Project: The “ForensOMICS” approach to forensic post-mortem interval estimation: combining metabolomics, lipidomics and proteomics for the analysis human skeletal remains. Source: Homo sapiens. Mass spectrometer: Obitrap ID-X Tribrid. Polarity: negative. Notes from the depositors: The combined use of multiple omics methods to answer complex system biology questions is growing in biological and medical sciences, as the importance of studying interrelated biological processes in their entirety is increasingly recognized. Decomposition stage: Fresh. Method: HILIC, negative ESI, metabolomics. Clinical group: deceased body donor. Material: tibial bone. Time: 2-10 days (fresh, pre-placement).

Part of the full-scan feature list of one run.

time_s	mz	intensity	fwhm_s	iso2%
99	384.1870	1.4e5	8	-
99	598.2825	1.4e5	5	-
99	610.2814	1.3e5	6	-
99	640.2919	1.2e5	5	-
99	547.2508	1.2e5	7	-
99	365.1951	1.2e5	3	-
99	526.2086	1.2e5	4	-
99	538.2617	1.1e5	4	-
99	430.1926	1.1e5	7	-
99	738.3769	1.1e5	5	-
99	499.2139	1.0e5	5	-
99	385.2214	1.0e5	4	-
99	383.2051	9.9e4	4	-
99	608.2593	9.8e4	4	-
99	356.1919	9.6e4	8	-
99	410.1662	9.0e4	6	-
99	571.3460	9.0e4	8	-
99	705.3190	8.8e4	4	-
99	663.3113	8.3e4	7	-
99	586.3184	8.1e4	5	-
99	515.2456	8.0e4	9	-
99	524.2467	7.8e4	5	-
99	694.3505	7.4e4	4	-
99	571.2363	6.4e4	4	-
99	401.2163	6.1e4	6	-
99	779.4080	6.0e4	4	-
99	627.3098	5.8e4	4	-
100	444.9707	2.7e5	5	-
100	503.2509	2.1e5	6	-
100	499.2508	1.9e5	5	-
100	456.2079	1.9e5	6	-
100	367.2108	1.9e5	5	-
100	569.3310	1.8e5	6	-
100	428.2131	1.8e5	8	-
100	566.2919	1.5e5	5	-
100	370.1713	1.5e5	5	-
100	527.2449	1.5e5	8	-
100	465.2083	1.4e5	5	-
100	573.3619	1.4e5	5	-
100	539.2446	1.4e5	6	-
100	495.2194	1.3e5	6	-
100	400.1821	1.2e5	4	-
100	493.2402	1.2e5	7	-
100	479.2240	1.2e5	6	-
100	564.2759	1.2e5	5	-
100	541.2607	1.2e5	6	-
100	473.2359	1.2e5	5	-
100	393.2263	1.2e5	3	-
100	359.2211	1.1e5	5	-
100	468.2078	1.1e5	5	-
100	397.1705	1.1e5	6	-
100	498.2182	9.7e4	5	-
100	540.2768	9.6e4	12	-
100	653.3257	9.3e4	10	-
100	471.2564	9.2e4	4	-
100	518.2232	8.9e4	6	-
100	397.2196	8.9e4	3	-
100	634.3181	8.9e4	5	-
100	638.3137	8.4e4	5	-
100	655.3407	8.4e4	13	-
100	353.1450	8.4e4	6	-
100	566.2554	8.2e4	5	-
100	464.2122	7.8e4	5	-
100	536.2803	6.8e4	5	-
100	649.3311	6.7e4	5	-
100	356.1059	6.3e4	2	-
100	891.4173	6.3e4	6	-
100	634.2853	6.1e4	4	-
100	402.1980	6.1e4	5	-
100	669.3547	5.9e4	5	-
101	536.2343	2.7e5	6	-
101	354.1267	2.3e5	3	-
101	414.1976	2.2e5	6	-
101	513.2661	1.7e5	6	-
101	469.2402	1.7e5	8	-
101	377.2317	1.6e5	4	-
101	382.2079	1.4e5	8	-
101	439.2294	1.4e5	4	-
101	525.2290	1.2e5	5	-
101	379.2472	1.2e5	8	-
101	568.2719	1.1e5	7	-
101	596.2664	1.1e5	6	-
101	608.3033	1.1e5	4	-
101	368.1562	1.1e5	4	-
101	471.2203	1.0e5	8	-
101	542.2593	1.0e5	4	-
101	584.3024	1.0e5	9	-
101	594.2871	1.0e5	5	-
101	408.1869	1.0e5	6	-
101	600.2985	9.7e4	5	-
101	482.2230	9.4e4	6	-
101	727.4612	9.2e4	8	-
101	352.2195	9.2e4	5	-
101	388.1828	9.1e4	5	-
101	754.3714	8.4e4	6	-
101	537.2660	8.2e4	14	-
101	458.9869	7.8e4	5	-
101	476.2121	7.6e4	5	-
101	572.3025	7.5e4	4	-
101	543.2396	7.4e4	5	-
